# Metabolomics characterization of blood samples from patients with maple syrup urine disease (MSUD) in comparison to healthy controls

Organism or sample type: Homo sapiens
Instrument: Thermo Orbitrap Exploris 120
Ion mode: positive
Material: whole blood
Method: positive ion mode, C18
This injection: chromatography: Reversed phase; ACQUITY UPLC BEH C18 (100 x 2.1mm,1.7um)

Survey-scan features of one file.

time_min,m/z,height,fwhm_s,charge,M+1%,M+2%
7.34,105.0425,3.8e6,36,-,-,-
7.34,417.2448,2.9e6,26,-,-,-
7.34,342.8061,1.4e6,16,-,-,-
7.34,382.7936,1.2e6,4,-,-,-
7.34,657.4841,1.1e6,7,-,-,-
7.34,301.8103,1.1e6,14,-,-,-
7.34,716.5204,1.0e6,3,-,-,-
7.34,268.8736,8.5e5,9,-,-,-
7.34,208.9180,1.7e6,20,-,-,-
7.34,223.8837,1.5e6,15,-,-,-
7.34,183.8964,1.3e6,13,-,-,-
7.34,326.8320,1.0e6,21,-,-,-
7.34,196.8648,8.6e5,15,-,-,-
7.35,89.1158,5.8e6,8,-,-,-
7.35,90.9770,4.8e6,40,-,-,-
7.35,246.1388,2.6e6,43,-,-,-
7.35,305.1564,2.6e6,30,-,-,-
7.35,102.1481,1.9e6,5,-,-,-
7.35,214.8358,1.8e6,14,-,-,-
7.35,324.8348,1.4e6,21,-,-,-
7.35,641.5110,1.4e6,8,-,-,-
7.35,301.1616,1.2e6,42,-,-,-
7.35,232.8963,1.0e6,22,-,-,-
7.35,281.8421,9.7e5,15,-,-,-
7.35,122.0965,8.5e5,7,-,-,-
7.35,311.2182,7.7e5,3,-,-,-
7.36,80.9483,1.4e7,10,-,-,-
7.36,98.9190,7.4e6,25,-,-,-
7.36,273.1666,3.8e6,45,-,-,-
7.36,122.9246,3.2e6,19,-,-,-
7.36,103.1343,1.3e6,18,-,-,-
7.36,456.7259,9.5e5,8,-,-,-
7.36,557.0935,9.5e5,6,-,-,-
7.36,429.7065,8.0e5,8,-,-,-
7.37,150.1123,4.4e6,18,-,-,-
7.37,378.1962,3.8e6,52,-,-,-
7.37,315.7869,3.0e6,14,-,-,-
7.37,239.8576,3.0e6,21,-,-,-
7.37,313.7898,2.5e6,15,-,-,-
7.37,102.1249,2.4e6,7,-,-,-
7.37,297.8160,2.2e6,17,-,-,-
7.37,349.1824,2.2e6,24,-,-,-
7.37,102.1242,2.1e6,9,-,-,-
7.37,305.1826,1.7e6,24,-,-,-
7.37,148.0966,1.5e6,12,-,-,-
7.37,217.1044,1.4e6,33,-,-,-
7.37,284.8476,1.3e6,9,-,-,-
7.37,446.4101,1.2e6,4,-,-,-
7.37,375.7429,1.0e6,20,-,-,-
7.37,274.7913,7.7e5,6,-,-,-
7.37,197.8730,2.5e6,18,-,-,-
7.37,241.8546,2.1e6,16,-,-,-
7.37,257.8287,2.0e6,20,-,-,-
7.37,228.8126,1.3e6,12,-,-,-
7.37,362.7006,1.3e6,8,-,-,-
7.37,240.8386,1.0e6,11,-,-,-
7.37,516.2944,9.9e5,8,-,-,-
7.37,532.6554,8.9e5,4,-,-,-
7.38,82.0656,8.6e6,7,-,-,-
7.38,275.1190,8.2e6,53,-,-,-
7.38,685.4344,5.1e6,3,1,53,13
7.38,79.9901,3.8e6,36,-,-,-
7.38,272.7942,1.4e6,12,-,-,-
7.38,387.7223,1.3e6,12,-,-,-
7.38,213.8469,1.3e6,7,-,-,-
7.38,433.7009,1.0e6,11,-,-,-
7.38,346.7266,1.0e6,14,-,-,-
7.38,270.7970,9.2e5,14,-,-,-
7.38,490.6708,9.1e5,7,-,-,-
7.38,497.2345,8.8e5,5,-,-,-
7.38,658.4868,8.0e5,5,-,-,-
7.38,457.2757,7.8e5,4,-,-,-
7.39,663.4524,9.7e6,4,1,47,13
7.39,764.5725,9.0e6,4,1,53,15
7.39,764.5352,5.7e6,4,1,65,16
7.39,750.5581,4.6e6,4,1,55,16
7.39,701.4085,3.2e6,5,1,52,-
7.39,102.1320,2.0e6,8,-,-,-
7.39,304.7421,1.8e6,15,-,-,-
7.39,230.8097,1.7e6,8,-,-,-
7.39,724.5263,1.6e6,6,-,-,-
7.39,746.5074,1.1e6,4,-,-,-
7.39,355.7745,1.1e6,9,-,-,-
7.39,762.4820,9.5e5,2,-,-,-
7.39,384.7903,8.8e5,15,-,-,-
7.40,173.0782,4.6e6,50,-,-,-
7.40,181.8991,2.9e6,20,-,-,-
7.40,255.8314,2.7e6,21,-,-,-
7.40,299.8130,2.4e6,10,-,-,-
7.40,331.7610,2.2e6,10,-,-,-
7.40,261.1094,1.8e6,17,-,-,-
7.40,130.0862,1.8e6,16,-,-,-
7.40,106.0864,1.7e6,9,-,-,-
7.40,447.6779,1.6e6,7,-,-,-
7.40,271.8053,1.5e6,15,-,-,-
7.40,298.8243,1.4e6,8,-,-,-
7.40,102.1349,1.1e6,15,-,-,-
7.40,357.7715,1.1e6,17,-,-,-
7.40,445.6804,1.1e6,11,-,-,-
7.40,283.8392,1.0e6,15,-,-,-
7.40,465.6493,1.0e6,5,-,-,-
7.40,505.6362,1.0e6,11,-,-,-
7.40,172.9562,1.0e6,24,-,-,-
7.40,391.7166,8.6e5,10,-,-,-
7.40,140.1149,8.3e5,7,-,-,-
7.41,340.8087,1.8e6,18,-,-,-
7.41,431.7038,1.3e6,10,-,-,-
7.41,286.7710,1.3e6,12,-,-,-
7.41,302.7450,1.3e6,11,-,-,-
7.41,306.7395,1.2e6,7,-,-,-
7.41,238.8414,1.2e6,8,-,-,-
7.41,449.6750,1.1e6,11,-,-,-
7.41,474.6966,1.1e6,15,-,-,-
7.41,127.0727,1.0e6,7,-,-,-
7.41,254.8153,9.5e5,14,-,-,-
7.41,420.6586,9.4e5,15,-,-,-
7.41,282.8502,2.3e6,20,-,-,-
7.41,329.7637,1.8e6,17,-,-,-
7.41,371.7484,1.3e6,12,-,-,-
7.41,400.7645,1.2e6,16,-,-,-
7.41,371.3148,1.0e6,8,-,-,-
7.41,387.1791,9.7e5,3,-,-,-
7.41,347.7350,9.4e5,9,-,-,-
7.41,432.7121,8.4e5,11,-,-,-
7.41,369.3510,8.3e5,6,-,-,-
7.41,138.9064,8.3e5,8,-,-,-
7.42,114.8929,1.1e7,20,-,-,-
7.42,139.9145,1.1e7,26,-,-,-
7.42,107.9670,7.0e6,4,-,-,-
7.42,141.1133,3.1e6,21,-,-,-
7.42,288.7681,2.0e6,9,-,-,-
7.42,116.8910,1.9e6,19,-,-,-
7.42,356.7827,1.6e6,12,-,-,-
7.42,317.7843,1.3e6,19,-,-,-
7.42,358.7800,1.2e6,17,-,-,-
7.42,246.7837,1.2e6,11,-,-,-
7.42,290.7653,1.1e6,11,-,-,-
7.42,458.7231,1.0e6,11,-,-,-
7.42,405.6935,9.9e5,12,-,-,-
7.42,256.8125,9.6e5,10,-,-,-
7.42,463.6517,9.2e5,13,-,-,-
7.42,320.7162,9.1e5,4,-,-,-
7.42,348.7238,7.9e5,8,-,-,-
7.42,507.6335,7.8e5,7,-,-,-
7.43,88.0761,7.1e6,105,-,-,-
7.43,113.1075,6.3e6,12,-,-,-
7.43,170.8542,2.1e6,10,-,-,-
7.43,141.9127,2.1e6,18,-,-,-
7.43,373.7454,1.7e6,18,-,-,-
7.43,172.8513,1.6e6,7,-,-,-
7.43,389.7192,1.4e6,12,-,-,-
7.43,273.8026,1.4e6,7,-,-,-
7.43,414.7413,1.3e6,15,-,-,-
7.43,333.7583,1.2e6,15,-,-,-
7.43,476.6943,8.7e5,6,-,-,-
7.44,136.0214,2.0e6,5,-,-,-
7.44,199.8704,1.5e6,15,-,-,-
7.44,224.8919,1.4e6,25,-,-,-
7.44,398.7674,1.3e6,15,-,-,-
7.44,475.3244,8.9e5,7,-,-,-
7.45,123.0402,5.0e6,1,-,-,-
7.45,156.1381,9.5e5,6,-,-,-
7.45,158.1537,8.3e5,5,-,-,-
7.45,95.0441,6.6e6,1,-,-,-
7.45,83.0608,4.8e6,7,-,-,-
7.45,772.5831,1.4e6,3,-,-,-
7.45,83.0689,1.2e6,7,-,-,-
7.45,339.3447,7.9e5,4,-,-,-
7.46,282.2602,2.3e6,4,-,-,-
7.46,282.2640,2.2e6,4,-,-,-
7.46,79.0758,1.7e6,6,-,-,-
7.47,83.0376,7.1e6,2,-,-,-
7.47,114.0735,2.3e6,5,-,-,-
7.47,282.2969,2.0e6,10,-,-,-
7.47,183.0801,1.7e6,5,-,-,-
7.47,226.2163,1.6e6,3,-,-,-
7.47,240.2319,1.6e6,3,-,-,-
7.47,248.2449,1.0e6,4,-,-,-
7.48,82.0656,1.5e7,10,-,-,-
7.48,103.1120,9.2e6,9,-,-,-
7.48,83.0860,6.5e6,8,-,-,-
7.48,85.1016,3.2e6,7,-,-,-
7.48,85.0782,2.1e6,6,-,-,-
7.48,281.0996,1.2e6,2,-,-,-
7.48,79.0421,1.0e6,3,-,-,-
7.48,303.1648,4.1e6,5,-,-,-
7.48,217.9957,1.7e6,2,-,-,-
7.49,378.2479,2.7e6,3,-,-,-
7.50,74.0326,1.0e7,2,-,-,-
7.50,214.1673,8.7e6,9,-,-,-
7.51,408.2697,9.5e6,4,-,-,-
7.51,621.4972,5.6e6,3,1,50,40
7.51,619.4798,2.9e6,3,-,-,-
7.51,495.3515,2.9e6,5,-,-,-
7.51,390.7720,2.5e6,7,-,-,-
7.51,377.7641,2.2e6,5,-,-,-
7.51,245.1228,1.8e6,4,-,-,-
7.52,271.9767,1.2e7,7,-,-,-
7.52,350.2531,1.1e7,13,-,-,-
7.52,169.0255,8.8e6,7,-,-,-
7.52,247.1134,8.7e6,7,-,-,-
7.52,367.2434,7.8e6,4,1,25,-
7.52,189.0537,5.8e6,7,-,-,-
7.52,391.2797,5.6e6,8,1,37,-
7.52,202.6594,5.5e6,10,-,-,-
7.52,339.2112,5.5e6,6,-,-,-
7.52,348.2375,5.2e6,13,-,-,-
7.52,398.2658,4.5e6,4,-,-,-
7.52,400.2643,3.5e6,5,-,-,-
7.52,441.3071,3.3e6,5,-,-,-
7.52,398.2807,3.0e6,7,-,-,-
7.52,216.0633,3.0e6,6,-,-,-
7.52,384.7719,2.8e6,4,-,-,-
7.52,385.2447,2.6e6,2,-,-,-
7.52,83.5393,2.5e6,3,-,-,-
7.52,436.9555,2.1e6,4,-,-,-
7.52,361.2068,1.8e6,3,-,-,-
7.52,291.0073,1.5e7,7,1,33,71
7.52,282.9755,1.5e7,6,-,-,-
7.52,261.9475,1.2e7,6,-,-,-
7.52,170.0229,1.1e7,9,-,-,-
7.52,266.2033,7.6e6,6,2,44,-
7.52,342.2212,6.5e6,6,-,-,-
7.52,273.9740,6.2e6,8,-,-,-
7.52,427.3010,5.9e6,5,-,-,-
7.52,205.0665,5.5e6,7,-,-,-
7.52,126.9988,5.3e6,7,-,-,-
7.52,300.0094,4.7e6,6,-,-,-
7.52,365.2277,4.5e6,5,-,-,-
7.52,444.1755,4.2e6,5,-,-,-
7.52,379.2351,4.0e6,6,-,-,-
7.52,415.2923,2.5e6,3,-,-,-
7.52,210.1279,2.2e6,3,-,-,-
7.52,249.1109,1.9e6,2,-,-,-
7.52,378.2655,1.8e6,4,-,-,-
7.53,280.9784,1.5e7,6,-,-,-
7.53,263.9447,1.2e7,6,1,21,31
7.53,284.9728,6.0e6,6,-,-,-
7.53,410.3103,5.9e6,8,-,-,-
7.53,439.9975,5.1e6,6,-,-,-
7.53,399.2607,4.3e6,6,-,-,-
7.53,289.0110,3.8e6,4,-,-,-
7.53,301.0108,2.8e6,5,-,-,-
7.53,178.0293,2.5e6,5,-,-,-
7.54,400.9342,1.5e7,6,1,43,85
7.54,185.0305,4.5e6,6,-,-,-
7.54,220.0760,3.9e6,7,-,-,-
7.54,312.0352,3.5e6,6,-,-,-
7.54,184.1015,2.9e6,5,-,-,-
7.54,204.9322,2.5e6,5,-,-,-
7.54,307.0117,2.3e6,6,-,-,-
7.55,402.2784,1.1e7,6,1,38,-
7.55,420.9664,1.0e7,5,-,-,-
7.55,219.0742,1.0e7,6,-,-,-
7.55,268.9836,9.3e6,6,-,-,-
7.55,340.2058,8.2e6,6,1,26,-
7.55,163.0349,6.7e6,5,-,-,-
7.55,226.9915,5.6e6,6,-,-,-
7.55,283.9767,4.8e6,5,-,-,-
7.55,235.9296,4.5e6,4,-,-,-
7.55,404.9289,4.5e6,4,-,-,-
7.55,276.9849,3.7e6,4,-,-,-
7.55,202.0404,3.4e6,5,-,-,-
7.55,262.9486,3.3e6,6,-,-,-
7.55,343.0328,3.3e6,5,-,-,-
7.55,252.9392,3.2e6,4,-,-,-
7.55,207.6698,3.1e6,9,-,-,-
7.55,214.6687,3.1e6,8,-,-,-
7.55,305.0148,3.0e6,5,-,-,-
7.55,391.9701,2.4e6,3,-,-,-
7.55,221.0959,1.5e7,7,-,-,-
7.55,205.0583,1.5e7,7,-,-,-
7.55,239.1253,1.3e7,6,-,-,-
7.55,340.2241,1.2e7,6,1,31,-
7.55,144.0041,1.0e7,6,-,-,-
7.55,440.9934,1.0e7,5,1,43,40
7.55,269.9801,8.0e6,6,-,-,-
7.55,186.0357,7.8e6,7,-,-,-
7.55,186.0274,7.6e6,7,-,-,-
7.55,277.9521,7.3e6,5,-,-,-
7.55,200.0430,6.6e6,6,-,-,-
7.55,246.0224,6.5e6,6,-,-,-
7.55,418.9692,5.7e6,5,-,-,-
7.55,248.0195,4.4e6,5,-,-,-
7.55,218.0789,4.2e6,7,-,-,-
7.55,322.0048,3.7e6,5,-,-,-
7.55,262.9680,3.5e6,5,-,-,-
7.55,341.0358,3.1e6,5,-,-,-
7.55,275.9641,3.1e6,4,-,-,-
7.55,294.0056,2.8e6,6,-,-,-
7.55,84.0674,2.6e6,7,-,-,-
7.55,256.9335,2.2e6,2,-,-,-
7.55,417.9240,2.2e6,2,-,-,-
7.55,378.9393,1.9e6,4,-,-,-
7.56,101.9773,1.0e7,7,-,-,-
7.56,204.0612,8.0e6,7,-,-,-
7.56,224.0891,7.3e6,6,-,-,-
7.56,221.0713,5.5e6,6,-,-,-
7.56,223.9388,5.4e6,6,-,-,-
7.56,377.9183,5.3e6,5,-,-,-
7.56,222.9624,4.9e6,6,-,-,-
7.56,281.9796,4.9e6,7,-,-,-
7.56,361.9054,4.8e6,4,-,-,-
7.56,302.0065,4.8e6,5,-,-,-
7.56,340.8772,4.4e6,5,-,-,-
7.56,326.0429,4.3e6,6,-,-,-
7.56,199.0480,4.1e6,7,-,-,-
7.56,283.9959,3.9e6,6,-,-,-
7.56,259.9511,3.2e6,4,-,-,-
7.56,145.0093,3.1e6,7,-,-,-
7.56,199.0759,3.1e6,6,-,-,-
7.56,322.9109,2.9e6,3,-,-,-
7.56,379.9165,2.9e6,5,-,-,-
7.56,400.0016,2.7e6,5,-,-,-
7.56,320.0083,2.6e6,3,-,-,-
7.56,240.9723,2.5e6,2,-,-,-
7.57,234.9287,1.5e7,5,-,-,-
7.57,398.9366,8.0e6,6,-,-,-
7.57,436.9992,6.9e6,6,-,-,-
7.57,359.9080,5.9e6,3,-,-,-
7.57,275.9551,5.1e6,5,-,-,-
7.57,273.9667,4.6e6,5,-,-,-
7.57,324.0457,4.5e6,4,-,-,-
7.57,206.0870,4.3e6,7,-,-,-
7.57,335.0449,4.3e6,5,-,-,-
7.57,230.0801,4.2e6,6,-,-,-
7.57,158.0216,4.1e6,3,-,-,-
7.57,254.9364,4.0e6,4,-,-,-
7.57,375.9213,3.9e6,3,-,-,-
7.57,401.9993,3.6e6,5,-,-,-
7.57,358.8877,3.6e6,3,-,-,-
7.57,119.0112,3.3e6,7,-,-,-
7.57,279.9496,3.1e6,5,-,-,-
7.57,264.9652,3.1e6,5,-,-,-
7.57,272.9775,3.1e6,7,-,-,-
7.57,446.1729,3.0e6,5,-,-,-
7.57,383.9005,2.7e6,4,-,-,-
7.57,446.9845,2.5e6,5,-,-,-
7.57,336.0459,2.2e6,3,-,-,-
7.58,417.9681,1.4e7,6,-,-,-
7.58,438.9962,1.2e7,6,-,-,-
7.58,145.0009,1.2e7,6,-,-,-
7.58,274.9876,9.6e6,5,-,-,-
7.58,205.9283,8.5e6,5,-,-,-
7.58,203.9311,7.4e6,6,-,-,-
7.58,181.0653,7.0e6,6,-,-,-
7.58,272.9903,6.6e6,6,-,-,-
7.58,197.0786,6.4e6,6,-,-,-
7.58,176.0321,6.3e6,6,-,-,-
7.58,310.0380,6.0e6,7,-,-,-
7.58,223.0939,5.9e6,7,-,-,-
7.58,241.1225,5.4e6,7,-,-,-
7.58,224.9594,5.3e6,6,-,-,-
7.58,333.0478,5.0e6,6,-,-,-
7.58,281.9986,4.4e6,5,-,-,-
7.58,100.9811,4.4e6,6,-,-,-
7.58,137.0213,3.5e6,5,-,-,-
7.58,271.9699,3.2e6,5,-,-,-
7.58,342.8744,3.0e6,5,-,-,-
7.58,338.8800,2.7e6,4,-,-,-
7.58,193.1477,2.6e6,6,-,-,-
7.58,193.0623,2.6e6,13,-,-,-
7.58,382.9682,2.5e6,4,-,-,-
7.59,367.9397,4.9e6,6,-,-,-
7.59,170.0569,4.8e6,5,-,-,-
7.59,351.2556,4.1e6,8,-,-,-
7.59,194.0591,4.0e6,11,-,-,-
7.59,429.9941,3.0e6,6,-,-,-
7.59,228.9888,2.8e6,7,-,-,-
7.59,341.9421,2.6e6,5,-,-,-
7.59,192.6464,5.8e6,11,-,-,-
7.59,369.9369,5.6e6,6,-,-,-
7.59,210.1278,5.3e6,3,-,-,-
7.59,219.1437,5.2e6,7,-,-,-
7.59,172.1331,5.1e6,8,-,-,-
7.59,388.9677,4.6e6,6,-,-,-
7.59,194.6529,4.6e6,14,-,-,-
7.59,244.1753,4.1e6,11,-,-,-
7.59,370.9386,3.2e6,3,-,-,-
7.60,231.9703,1.3e7,9,-,-,-
7.60,213.9598,1.0e7,4,-,-,-
7.60,233.9676,8.0e6,10,-,-,-
7.60,297.0425,7.2e6,4,-,-,-
7.60,282.0052,6.3e6,9,-,-,-
7.60,232.9911,6.2e6,5,-,-,-
7.60,182.1024,6.2e6,6,-,-,-
7.60,113.0762,6.0e6,7,-,-,-
7.60,351.9708,5.7e6,4,-,-,-
7.60,232.9712,4.7e6,3,-,-,-
7.60,112.5660,4.6e6,11,-,-,-
7.60,75.0328,4.2e6,7,-,-,-
7.60,172.9341,3.5e6,6,-,-,-
7.60,252.9985,3.4e6,10,-,-,-
7.60,73.0284,2.8e6,12,-,-,-
7.60,320.0668,2.6e6,3,-,-,-
7.61,92.0529,1.2e7,7,-,-,-
7.61,204.1261,1.1e7,7,-,-,-
7.61,301.0360,9.0e6,7,1,33,38
7.61,251.0012,7.5e6,7,-,-,-
7.61,187.0812,7.5e6,10,-,-,-
